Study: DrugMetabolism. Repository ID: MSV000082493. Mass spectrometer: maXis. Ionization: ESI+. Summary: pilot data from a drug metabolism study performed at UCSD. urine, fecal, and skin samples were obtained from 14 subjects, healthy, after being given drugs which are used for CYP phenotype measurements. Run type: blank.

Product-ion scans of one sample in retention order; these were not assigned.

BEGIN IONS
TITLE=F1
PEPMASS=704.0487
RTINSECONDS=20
80.950 4
119.835 3
458.851 3
526.821 3
542.881 3
643.922 3
644.010 100
645.018 23
646.012 11
685.983 3
END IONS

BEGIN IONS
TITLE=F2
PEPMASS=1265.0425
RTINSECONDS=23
140.062 8
226.943 8
542.941 11
644.011 100
645.021 24
907.623 9
1028.649 9
1041.567 9
1108.697 8
1160.550 9
END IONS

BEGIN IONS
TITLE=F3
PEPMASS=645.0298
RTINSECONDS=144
372.818 81
378.928 84
380.981 100
398.831 100
447.986 81
455.991 91
467.827 97
481.157 84
515.840 97
516.093 84
END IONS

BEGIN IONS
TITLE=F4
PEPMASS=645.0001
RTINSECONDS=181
206.028 33
247.125 34
299.041 55
442.854 65
455.763 39
472.725 53
558.780 46
598.971 47
636.749 42
645.005 100
END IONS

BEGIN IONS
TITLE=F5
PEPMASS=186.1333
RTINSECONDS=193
115.058 7
117.075 7
127.094 16
144.990 7
145.101 9
162.088 7
162.925 7
163.115 100
164.118 11
181.122 15
END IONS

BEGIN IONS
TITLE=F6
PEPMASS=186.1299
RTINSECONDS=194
93.039 12
98.984 10
99.061 9
114.950 10
127.094 40
145.111 12
163.003 9
163.114 100
181.126 12
186.130 16
END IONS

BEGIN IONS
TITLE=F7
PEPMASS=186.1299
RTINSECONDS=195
75.024 20
99.063 10
103.054 7
129.083 6
145.107 31
163.113 100
164.116 18
181.121 17
182.117 8
186.130 10
END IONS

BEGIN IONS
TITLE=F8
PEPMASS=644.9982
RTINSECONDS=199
143.049 52
181.024 100
388.783 57
466.795 64
526.910 61
542.914 55
582.166 66
643.140 82
643.339 59
645.007 82
END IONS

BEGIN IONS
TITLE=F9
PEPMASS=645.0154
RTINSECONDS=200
82.944 82
214.878 33
220.081 43
299.100 57
312.995 61
372.885 42
480.812 42
564.964 47
600.903 36
645.018 100
END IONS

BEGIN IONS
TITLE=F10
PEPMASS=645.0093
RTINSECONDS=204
208.972 25
282.887 23
384.771 22
523.001 26
523.851 30
578.973 23
602.071 28
622.035 24
643.339 27
645.014 100
END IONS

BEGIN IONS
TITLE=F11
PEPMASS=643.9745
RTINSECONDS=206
283.161 100
309.197 78
426.907 63
427.204 63
442.830 70
504.780 68
514.003 63
523.871 68
582.159 80
590.418 63
END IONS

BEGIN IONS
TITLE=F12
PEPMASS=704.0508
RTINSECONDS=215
198.865 11
373.973 9
466.269 11
523.845 15
528.826 10
564.705 11
643.881 9
644.018 100
645.006 25
663.027 9
END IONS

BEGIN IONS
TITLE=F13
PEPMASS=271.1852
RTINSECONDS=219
133.106 15
151.144 9
171.891 8
195.136 7
210.905 9
232.972 7
236.076 10
240.229 8
249.002 7
271.187 100
END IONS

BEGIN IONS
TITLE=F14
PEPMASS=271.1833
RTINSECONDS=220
80.950 38
152.050 38
185.153 32
195.129 30
252.197 38
256.257 25
271.183 100
END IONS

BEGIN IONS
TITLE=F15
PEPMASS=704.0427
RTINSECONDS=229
84.907 11
159.022 11
252.912 13
461.772 9
508.833 11
514.966 9
522.813 10
527.003 9
644.008 100
645.018 32
END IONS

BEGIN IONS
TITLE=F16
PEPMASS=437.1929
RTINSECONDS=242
178.888 7
201.164 7
290.920 10
298.914 10
306.896 7
316.718 5
334.760 9
414.988 6
422.997 11
437.192 100
END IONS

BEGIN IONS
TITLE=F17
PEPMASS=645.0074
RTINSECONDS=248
228.900 26
256.999 24
316.823 31
367.991 30
388.879 33
572.841 26
585.006 31
613.984 25
626.598 31
645.008 100
END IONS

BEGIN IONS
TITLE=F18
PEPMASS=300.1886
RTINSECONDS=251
181.891 48
230.840 35
242.135 43
245.271 34
246.030 29
261.145 34
275.843 34
282.279 33
283.275 37
300.186 100
END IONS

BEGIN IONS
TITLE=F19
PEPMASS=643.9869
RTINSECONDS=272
181.081 73
232.907 63
350.820 75
372.922 80
438.158 73
466.525 69
479.811 69
506.888 80
524.819 57
551.136 100
END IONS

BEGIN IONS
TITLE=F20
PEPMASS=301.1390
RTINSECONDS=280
109.108 80
134.060 100
185.887 87
227.142 93
275.146 83
299.183 60
299.204 60
END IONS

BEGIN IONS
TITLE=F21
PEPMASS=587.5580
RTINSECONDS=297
196.864 84
280.903 91
333.887 71
336.841 60
374.796 100
397.996 69
503.015 78
523.146 62
523.665 82
529.824 76
END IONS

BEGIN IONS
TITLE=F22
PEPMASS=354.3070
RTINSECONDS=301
90.976 11
131.088 28
147.083 11
153.163 13
238.858 13
295.141 11
295.280 16
313.290 23
331.301 100
332.307 12
END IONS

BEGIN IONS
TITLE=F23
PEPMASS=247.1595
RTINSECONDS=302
83.020 6
124.085 100
148.086 9
172.115 5
176.125 7
193.115 4
194.133 12
212.141 27
221.148 37
230.132 8
END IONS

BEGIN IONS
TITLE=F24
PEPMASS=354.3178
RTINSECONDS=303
89.039 8
127.094 9
139.133 11
169.147 9
295.281 13
296.288 15
313.285 10
331.302 100
332.302 24
354.318 32
END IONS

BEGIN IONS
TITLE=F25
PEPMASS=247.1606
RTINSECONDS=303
80.946 10
124.086 100
149.086 6
165.107 10
185.127 11
194.130 12
206.131 8
211.787 7
212.143 20
221.152 11
END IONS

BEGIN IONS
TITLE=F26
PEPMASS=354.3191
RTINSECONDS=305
77.005 15
99.063 16
113.080 12
127.093 11
131.090 27
313.293 26
329.293 18
331.302 100
332.301 38
354.314 28
END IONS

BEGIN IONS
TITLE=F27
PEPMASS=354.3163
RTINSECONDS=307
99.062 24
117.070 41
131.089 46
144.088 12
147.090 12
295.282 18
313.289 35
314.298 12
331.305 100
332.308 25
END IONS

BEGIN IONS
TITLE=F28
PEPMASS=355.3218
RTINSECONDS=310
99.061 14
101.041 22
111.114 16
113.079 16
129.070 13
313.286 41
331.301 100
332.296 19
338.343 22
355.320 24
END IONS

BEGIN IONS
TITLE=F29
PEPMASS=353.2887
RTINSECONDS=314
80.945 8
95.012 8
101.041 14
131.084 8
147.088 11
216.918 11
226.955 8
313.292 31
331.301 100
332.301 24
END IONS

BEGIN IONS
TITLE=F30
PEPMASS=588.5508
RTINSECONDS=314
275.937 12
334.838 19
382.853 15
418.986 18
502.701 16
520.100 18
558.851 12
565.148 18
567.368 20
588.550 100
END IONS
